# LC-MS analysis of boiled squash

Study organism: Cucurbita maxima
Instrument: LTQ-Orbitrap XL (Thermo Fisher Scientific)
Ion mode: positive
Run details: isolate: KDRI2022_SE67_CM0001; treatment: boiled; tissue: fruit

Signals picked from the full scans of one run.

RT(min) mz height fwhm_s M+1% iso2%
6.78 544.136 7.6e4 7 - -
6.78 362.097 6.4e4 16 - -
6.78 167.091 6.3e4 7 - -
6.78 330.130 6.1e4 7 - -
6.81 134.027 2.5e5 7 - -
6.81 176.092 1.7e5 10 - -
6.81 385.092 1.3e5 17 - -
6.81 311.055 9.2e4 10 - -
6.81 235.174 9.1e4 34 - -
6.81 1062.500 6.3e4 8 95 -
6.84 242.087 3.9e5 19 7 -
6.84 263.016 2.2e5 15 - -
6.84 981.975 2.0e5 22 60 -
6.84 126.066 1.9e5 8 - -
6.84 189.039 1.3e5 18 - -
6.84 219.026 9.3e4 21 - -
6.84 358.161 6.7e4 7 - -
6.87 162.113 5.3e5 8 5 -
6.87 605.204 4.5e5 6 22 -
6.87 323.145 3.8e5 8 12 -
6.87 164.092 2.3e5 8 - -
6.87 270.118 2.2e5 18 - -
6.87 295.102 2.0e5 10 - -
6.87 672.256 1.8e5 16 27 -
6.87 540.947 1.6e5 18 - -
6.87 102.091 1.4e5 25 - -
6.87 367.081 1.3e5 20 - -
6.87 351.069 1.3e5 10 - -
6.87 445.193 1.3e5 6 - -
6.87 358.171 1.1e5 10 - -
6.87 566.175 1.1e5 8 - -
6.87 219.538 1.0e5 20 - -
6.87 829.282 8.5e4 11 28 -
6.89 224.059 3.6e5 10 17 -
6.89 277.103 2.4e5 8 - -
6.89 487.213 1.6e5 6 - -
6.89 118.086 8.0e4 8 - -
6.89 1139.652 7.9e4 21 72 -
6.92 158.003 2.7e5 16 - -
6.92 580.154 2.3e5 10 20 -
